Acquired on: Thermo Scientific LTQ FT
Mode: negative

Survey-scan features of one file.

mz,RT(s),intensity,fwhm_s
612.225,1200,1.4e4,18
573.241,1200,9.1e3,12
631.146,1200,6.3e3,16
886.259,1200,4.8e3,12
617.210,1202,2.5e4,14
709.162,1202,1.4e4,16
949.266,1202,8.3e3,10
815.139,1202,7.4e3,16
597.038,1202,6.6e3,21
375.070,1203,2.6e4,17
573.059,1203,2.3e4,17
702.200,1203,1.9e4,17
729.167,1203,1.3e4,10
489.063,1203,1.1e4,17
463.146,1203,6.5e3,14
883.313,1203,6.2e3,39
483.047,1203,6.0e3,19
389.065,1203,5.3e3,17
399.094,1205,3.2e4,17
1109.305,1205,1.2e4,12
595.041,1207,1.2e4,19
623.185,1207,6.4e3,50
724.182,1207,5.3e3,19
422.161,1207,5.2e3,47
479.084,1208,9.0e3,19
1001.285,1208,8.2e3,48
515.142,1208,6.1e3,14
387.167,1210,9.2e3,14
271.062,1216,8.4e3,20
931.172,1218,4.8e3,39
644.106,1220,6.1e3,17
755.174,1220,5.9e3,25
435.188,1220,5.8e3,13
937.189,1220,5.0e3,36
593.153,1221,1.2e4,41
796.089,1221,9.8e3,17
823.195,1221,8.4e3,39
684.094,1221,7.6e3,20
634.062,1221,4.9e3,13
835.135,1221,4.8e3,32
576.118,1223,2.6e4,17
791.184,1223,2.5e4,36
774.107,1223,2.5e4,16
975.179,1223,1.9e4,41
590.113,1223,1.8e4,16
431.121,1223,1.5e4,15
600.141,1223,1.4e4,13
635.258,1223,1.0e4,37
690.112,1223,9.7e3,18
903.249,1223,9.5e3,16
612.095,1223,8.2e3,18
616.058,1223,6.5e3,16
1104.321,1223,6.1e3,41
671.279,1223,5.6e3,7
801.177,1223,4.7e3,25
385.115,1225,6.4e3,15
609.148,1229,3.4e4,40
567.195,1229,6.4e3,73
579.231,1230,1.1e4,14
886.259,1230,8.5e3,12
553.167,1230,6.2e3,12
655.154,1230,5.8e3,33
485.179,1232,3.6e4,12
908.233,1232,1.8e4,14
894.226,1232,1.8e4,12
315.109,1232,1.2e4,16
1109.307,1232,8.6e3,10
568.115,1232,7.6e3,14
930.215,1232,5.8e3,10
191.056,1234,3.9e4,14
573.059,1234,3.0e4,14
595.041,1234,1.9e4,14
531.184,1234,1.8e4,12
839.276,1234,1.6e4,10
967.489,1234,5.8e3,12
375.070,1235,3.5e4,16
729.167,1235,3.3e4,11
399.094,1235,2.8e4,14
702.200,1235,2.4e4,12
489.064,1235,1.2e4,15
483.047,1235,9.9e3,16
724.181,1235,8.6e3,15
389.065,1235,7.9e3,12
411.047,1235,6.6e3,12
451.219,1235,6.2e3,18
443.058,1235,4.7e3,16
847.328,1237,5.2e3,11
539.236,1239,1.8e4,13
949.266,1239,1.2e4,12
595.168,1241,3.2e4,15
815.139,1241,8.6e3,12
709.162,1243,1.9e4,12
631.146,1243,8.0e3,12
718.177,1243,7.9e3,48
609.205,1243,4.7e3,11
756.189,1245,7.7e3,18
457.100,1247,3.8e4,13
570.130,1247,2.6e4,13
523.277,1247,7.6e3,37
341.088,1247,6.1e3,13
525.088,1247,5.1e3,13
638.118,1247,5.0e3,9
729.285,1247,4.7e3,13
717.173,1252,2.4e4,47
584.146,1252,9.1e3,11
567.195,1254,3.7e4,12
335.135,1254,1.3e4,15
635.183,1254,6.0e3,14
796.090,1254,4.9e3,10
479.084,1254,4.7e3,22
622.123,1256,3.9e4,10
1001.285,1256,3.0e4,14
325.093,1256,2.0e4,18
500.137,1256,1.6e4,12
576.118,1256,1.2e4,10
271.062,1256,6.7e3,12
495.171,1256,6.2e3,16
690.111,1256,5.8e3,12
427.183,1258,3.7e4,16
601.147,1260,5.5e3,20
878.247,1262,7.4e3,11
755.245,1262,7.3e3,11
355.104,1262,6.4e3,21
1077.338,1262,5.5e3,13
937.190,1264,2.5e4,11
1104.322,1264,2.5e4,11
931.173,1264,2.4e4,11
789.202,1264,2.3e4,7
673.308,1264,2.1e4,15
835.135,1264,2.0e4,11
885.175,1264,1.7e4,11
1133.820,1264,1.7e4,7
859.173,1264,1.6e4,11
845.241,1264,1.6e4,11
1043.168,1264,1.3e4,11
865.194,1264,1.0e4,7
818.204,1264,9.6e3,11
812.205,1264,8.7e3,9
778.209,1264,8.7e3,7
853.178,1264,6.9e3,11
773.198,1264,6.6e3,7
863.136,1264,6.3e3,11
823.697,1264,6.1e3,7
999.162,1264,6.1e3,11
953.165,1264,5.2e3,9
1111.322,1264,4.9e3,9
883.314,1265,1.2e4,11
285.044,1265,5.1e3,19
495.116,1267,1.3e4,59
363.167,1267,1.1e4,17
833.240,1267,5.6e3,13
207.060,1267,5.4e3,72
619.191,1269,1.1e4,11
220.959,1271,1.9e4,98
365.182,1271,7.4e3,11
266.965,1271,5.8e3,311
623.185,1273,3.9e4,13
635.259,1273,2.3e4,13
577.180,1273,7.2e3,13
691.173,1273,6.2e3,11
723.142,1275,2.4e4,11
655.155,1275,2.3e4,13
622.124,1275,2.0e4,11
433.115,1275,1.9e4,11
607.190,1275,1.6e4,15
633.243,1275,1.4e4,34
829.120,1275,8.9e3,11
645.126,1275,7.5e3,11
576.118,1275,5.8e3,11
774.108,1275,5.7e3,11
677.136,1275,5.0e3,10
286.950,1277,1.1e4,430
559.166,1277,1.1e4,16
445.173,1277,6.4e3,16
665.144,1279,5.9e3,16
505.158,1279,5.1e3,12
387.167,1281,1.6e4,14
351.073,1283,6.4e3,21
419.162,1283,5.4e3,55
827.227,1285,9.4e3,40
621.205,1285,8.7e3,17
525.293,1285,6.8e3,37
553.216,1287,3.6e4,13
394.109,1287,1.5e4,912
341.088,1287,1.4e4,17
904.272,1287,7.1e3,24
539.236,1290,1.0e4,17
525.103,1290,6.4e3,13
449.110,1292,3.0e4,21
321.156,1292,6.2e3,19
653.196,1292,4.8e3,15
805.245,1294,6.5e3,13
563.104,1294,5.4e3,55
762.183,1296,2.4e4,17
953.268,1296,5.9e3,15
523.278,1298,9.0e3,35
569.210,1305,1.2e4,13
785.162,1305,5.9e3,16
353.182,1305,5.0e3,18
593.247,1307,8.0e3,29
1001.284,1309,2.2e4,11
500.137,1309,1.2e4,11
570.131,1309,6.1e3,13
371.099,1309,5.2e3,16
734.300,1311,9.0e3,20
499.181,1313,3.7e4,17
605.159,1313,2.0e4,17
817.391,1313,7.0e3,13
421.164,1313,6.6e3,17
567.169,1313,5.7e3,17
756.196,1316,2.0e4,15
609.149,1316,1.6e4,13
655.155,1316,1.2e4,13
329.088,1318,9.3e3,19
953.270,1318,6.8e3,13
593.153,1318,5.5e3,11
365.183,1318,5.0e3,14
539.236,1320,1.6e4,14
827.227,1322,4.3e4,10
639.196,1322,6.7e3,12
445.136,1322,6.6e3,23
895.215,1322,5.3e3,12
427.183,1326,1.0e4,15
363.167,1326,8.5e3,14
435.188,1326,6.5e3,23
457.194,1326,5.8e3,18
611.164,1328,3.2e4,49
839.229,1328,7.6e3,20
525.293,1330,3.2e4,16
306.077,1330,8.0e3,18
830.172,1330,6.3e3,16
593.281,1330,5.9e3,10
529.194,1332,1.9e4,14
701.230,1332,5.5e3,14
549.184,1332,5.4e3,14
419.118,1334,1.1e4,16
801.250,1334,8.5e3,13
563.104,1336,3.1e4,15
669.081,1336,1.7e4,15
287.057,1336,1.0e4,15
485.087,1336,6.7e3,15
798.223,1336,6.4e3,19
517.098,1336,6.2e3,16
752.201,1336,6.1e3,13
857.204,1338,1.3e4,33
351.168,1338,9.3e3,13
355.104,1338,8.0e3,17
305.163,1338,6.8e3,13
397.174,1338,5.8e3,13
353.089,1342,3.9e4,16
295.140,1342,3.4e4,16
517.158,1342,5.3e3,18
523.278,1345,1.6e4,14
337.151,1345,1.6e4,18
901.298,1345,6.9e3,11
855.291,1345,4.9e3,11
385.115,1347,9.0e3,16
667.349,1349,5.8e3,9
709.163,1354,1.8e4,41
789.250,1354,5.1e3,12
775.234,1356,2.2e4,12
433.115,1356,1.9e4,43
321.156,1356,7.9e3,14
815.140,1356,6.8e3,43
631.146,1356,5.8e3,45
525.127,1359,7.4e3,17
401.110,1361,7.3e3,14
479.121,1361,5.5e3,19
756.196,1366,2.4e4,12
445.136,1366,1.5e4,14
401.146,1366,7.1e3,17
418.209,1366,6.3e3,30
857.204,1368,4.0e4,12
903.247,1368,8.5e3,31
813.213,1368,6.2e3,12
925.192,1368,5.0e3,12
803.229,1371,1.8e4,14
625.144,1371,1.6e4,14
671.149,1371,4.9e3,14
725.158,1373,2.0e4,14
657.170,1373,1.6e4,14
449.110,1373,1.4e4,16
679.152,1373,1.2e4,14
647.141,1373,7.6e3,14
831.136,1373,7.3e3,14
1270.580,1373,7.1e3,28
711.167,1373,6.0e3,21
511.241,1373,4.8e3,19
741.285,1375,8.8e3,14
640.137,1380,1.2e4,43
683.179,1382,2.6e4,34
633.243,1384,2.7e4,15
306.077,1386,1.2e4,13
559.130,1386,1.0e4,15
830.173,1386,7.7e3,13
824.156,1386,6.8e3,13
665.108,1386,5.7e3,18
353.146,1386,5.3e3,18
739.823,1390,1.8e4,27
579.231,1393,5.6e3,39
755.266,1393,4.7e3,15
277.130,1395,9.0e3,19
321.120,1395,7.0e3,17
487.184,1397,8.5e3,15
463.126,1397,6.9e3,43
695.150,1397,5.9e3,9
1270.578,1399,2.3e4,12
657.787,1399,1.2e4,12
433.170,1401,5.0e3,14
365.182,1403,3.9e4,14
903.247,1403,3.5e4,11
944.283,1403,1.3e4,13
1302.606,1403,9.4e3,9
777.151,1403,9.3e3,13
771.133,1403,8.9e3,13
685.202,1403,8.6e3,11
677.093,1403,7.7e3,13
673.801,1403,7.1e3,11
271.062,1403,7.0e3,13
675.096,1403,6.8e3,13
961.360,1403,4.8e3,11
815.140,1405,4.2e4,13
631.145,1405,2.7e4,13
663.157,1405,2.0e4,13
739.174,1405,8.8e3,39
883.129,1405,7.0e3,11
699.133,1405,6.4e3,11
1263.565,1405,6.4e3,27
725.141,1405,5.3e3,10
771.202,1407,2.3e4,17
1446.554,1407,4.9e3,23
665.175,1409,1.5e4,12
625.143,1409,1.1e4,15
627.244,1409,6.6e3,13
641.259,1409,6.3e3,12
587.236,1411,1.8e4,14
773.816,1413,8.0e3,12
580.114,1413,5.2e3,19
435.188,1415,1.4e4,16
705.161,1415,8.2e3,12
391.198,1415,6.8e3,16
1340.584,1417,2.6e4,27
567.231,1417,1.1e4,14
1226.586,1417,1.0e4,29
1262.561,1417,9.3e3,29
1273.091,1417,6.5e3,18
1264.562,1417,5.4e3,27
692.788,1419,2.5e4,27
745.777,1419,1.8e4,27
680.807,1419,6.0e3,16
653.780,1420,1.3e4,29
662.118,1420,9.8e3,41
635.792,1420,8.8e3,23
725.157,1422,8.0e3,38
370.115,1422,5.2e3,17
657.169,1424,4.0e4,37
461.167,1424,2.7e4,17
264.968,1424,9.5e3,413
529.155,1424,4.8e3,17
408.077,1429,1.9e4,14
287.057,1429,6.8e3,14
579.231,1432,3.7e4,14
468.153,1432,1.0e4,16
535.241,1432,7.7e3,14
647.219,1432,5.7e3,14
659.397,1434,3.2e4,1056
429.141,1434,5.6e3,16
787.270,1438,5.2e3,10
635.791,1440,2.5e4,11
1306.584,1440,1.9e4,9
687.773,1440,1.0e4,11
675.755,1440,7.8e3,11
439.183,1440,5.7e3,17
551.105,1440,5.6e3,16
1330.553,1440,4.8e3,11
653.779,1442,3.4e4,11
1226.584,1442,3.1e4,11
1262.559,1442,2.9e4,9
1446.559,1442,2.0e4,9
680.807,1442,1.6e4,11
810.347,1442,1.2e4,11
700.775,1442,9.3e3,11
1308.518,1442,9.0e3,9
726.781,1442,8.1e3,11
676.754,1442,8.0e3,11
770.434,1442,6.2e3,11
1359.576,1442,5.8e3,9
1356.557,1442,5.4e3,11
1341.082,1442,5.4e3,11
711.274,1442,5.1e3,15
685.251,1442,4.9e3,9
1316.625,1442,4.9e3,11
876.334,1444,1.3e4,1008
943.318,1444,5.5e3,360
1408.572,1444,5.1e3,11
525.293,1445,1.4e4,15
625.143,1445,1.1e4,11
727.385,1445,5.0e3,281
463.125,1447,3.4e4,11
845.150,1447,1.9e4,11
